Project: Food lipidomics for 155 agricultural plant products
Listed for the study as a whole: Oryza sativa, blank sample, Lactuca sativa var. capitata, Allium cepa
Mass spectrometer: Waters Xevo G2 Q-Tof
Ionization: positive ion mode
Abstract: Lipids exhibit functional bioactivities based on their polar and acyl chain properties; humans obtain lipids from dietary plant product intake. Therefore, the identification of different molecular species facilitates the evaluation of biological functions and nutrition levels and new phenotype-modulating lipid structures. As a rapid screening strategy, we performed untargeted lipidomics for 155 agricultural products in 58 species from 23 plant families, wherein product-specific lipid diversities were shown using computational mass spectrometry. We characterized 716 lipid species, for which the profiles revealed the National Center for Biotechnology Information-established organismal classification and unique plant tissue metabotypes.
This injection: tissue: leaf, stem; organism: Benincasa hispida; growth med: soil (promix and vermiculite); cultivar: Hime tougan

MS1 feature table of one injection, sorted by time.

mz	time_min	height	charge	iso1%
149.9313	13.26	9.3e2	-	-
188.9602	13.28	6.0e2	-	-
169.1359	13.29	4.2e2	-	-
111.0928	13.29	3.4e2	-	-
146.9815	13.30	1.8e3	-	-
129.1016	13.31	4.2e2	-	-
149.9291	13.34	9.7e2	-	-
169.1300	13.34	3.5e2	-	-
171.1492	13.35	7.9e2	-	-
105.9485	13.35	3.1e2	-	-
190.9588	13.35	6.7e2	-	-
792.5636	13.36	5.1e2	-	-
149.9322	13.36	7.6e2	-	-
111.0930	13.36	3.3e2	-	-
114.0948	13.37	3.4e2	-	-
128.1107	13.38	4.6e2	-	-
111.0893	13.40	4.2e2	-	-
118.0855	13.40	3.3e2	-	-
182.9830	13.41	5.1e2	-	-
792.5590	13.41	4.3e2	-	-
171.1500	13.41	7.1e2	-	-
190.9515	13.43	8.4e2	-	-
171.1550	13.45	5.2e2	-	-
169.1355	13.45	4.7e2	-	-
171.1454	13.46	7.3e2	-	-
188.9625	13.46	6.6e2	-	-
128.1074	13.46	3.8e2	-	-
141.0919	13.47	5.7e2	-	-
690.5029	13.50	3.7e2	-	-
190.9580	13.51	9.6e2	-	-
147.9291	13.51	7.9e2	-	-
183.1450	13.52	4.8e2	-	-
149.9314	13.54	9.3e2	-	-
171.1507	13.55	7.4e2	-	-
103.9580	13.55	3.3e2	-	-
147.9330	13.57	8.4e2	-	-
188.9564	13.58	5.7e2	-	-
190.9641	13.58	3.3e2	-	-
170.1320	13.59	6.5e2	-	-
171.1525	13.60	8.1e2	-	-
129.1043	13.60	4.6e2	-	-
169.1334	13.60	4.0e2	-	-
155.9730	13.60	3.2e2	-	-
170.1280	13.61	5.6e2	-	-
149.9359	13.61	5.0e2	-	-
171.1485	13.64	8.1e2	-	-
171.1509	13.68	7.1e2	-	-
190.9567	13.68	6.2e2	-	-
146.9851	13.69	5.5e2	-	-
128.1018	13.69	3.3e2	-	-
188.9573	13.69	9.1e2	-	-
147.9309	13.70	9.3e2	-	-
111.0953	13.72	4.4e2	-	-
169.1337	13.72	3.8e2	-	-
712.5023	13.72	3.3e2	-	-
196.9997	13.73	3.5e2	-	-
146.9824	13.76	7.5e2	-	-
171.1473	13.77	1.2e3	-	-
170.1293	13.77	8.2e2	-	-
124.0891	13.78	5.1e2	-	-
146.9796	13.79	6.9e2	-	-
188.9545	13.80	3.5e2	-	-
169.1358	13.81	3.3e2	-	-
147.9339	13.83	8.1e2	-	-
149.9291	13.83	7.8e2	-	-
103.9554	13.83	3.7e2	-	-
129.1022	13.84	3.9e2	-	-
199.1686	13.84	3.8e2	-	-
114.0897	13.86	5.2e2	-	-
188.9585	13.88	8.1e2	-	-
147.9306	13.90	8.0e2	-	-
171.1511	13.92	7.4e2	-	-
190.9576	13.95	7.0e2	-	-
188.9597	13.97	8.7e2	-	-
139.0526	13.97	3.3e2	-	-
188.9567	13.98	7.5e2	-	-
128.1098	13.99	3.2e2	-	-
144.9826	13.99	1.6e3	-	-
118.0868	14.00	3.4e2	-	-
188.9620	14.00	5.1e2	-	-
111.0943	14.01	3.7e2	-	-
146.9813	14.02	6.1e2	-	-
149.0245	14.02	4.0e2	-	-
171.1555	14.02	3.7e2	-	-
171.1496	14.03	6.6e2	-	-
118.0875	14.03	3.9e2	-	-
170.1273	14.07	8.6e2	-	-
197.0019	14.07	4.7e2	-	-
128.1078	14.07	3.2e2	-	-
117.0897	14.09	4.3e2	-	-
155.9716	14.09	3.4e2	-	-
391.2907	14.10	3.2e2	-	-
199.1704	14.12	3.4e2	-	-
111.0925	14.13	3.4e2	-	-
155.1169	14.13	3.7e2	-	-
146.9790	14.13	3.6e2	-	-
129.1008	14.13	3.3e2	-	-
190.9608	14.15	5.6e2	-	-
188.9582	14.16	8.3e2	-	-
169.1280	14.18	4.5e2	-	-
147.9317	14.20	9.4e2	-	-
215.0270	14.20	3.5e2	-	-
146.9829	14.21	7.7e2	-	-
188.9629	14.21	4.4e2	-	-
171.1493	14.24	7.9e2	1	19
169.1317	14.24	3.6e2	-	-
190.9555	14.25	7.1e2	-	-
114.0868	14.27	3.6e2	-	-
147.9347	14.28	8.4e2	-	-
129.1021	14.28	4.0e2	-	-
170.1259	14.29	6.1e2	-	-
171.1543	14.30	5.8e2	-	-
169.1346	14.33	3.7e2	-	-
190.9538	14.33	5.9e2	-	-
213.1812	14.34	5.6e2	-	-
111.0847	14.34	4.9e2	-	-
171.1534	14.36	3.4e2	-	-
199.1732	14.36	3.2e2	-	-
215.0273	14.38	3.3e2	-	-
188.9650	14.38	3.4e2	-	-
128.1029	14.39	3.7e2	-	-
170.1488	14.41	4.7e2	-	-
170.1277	14.42	9.3e2	-	-
207.1645	14.42	3.8e2	-	-
169.1359	14.42	3.2e2	-	-
190.9623	14.44	4.0e2	-	-
114.0895	14.44	3.6e2	-	-
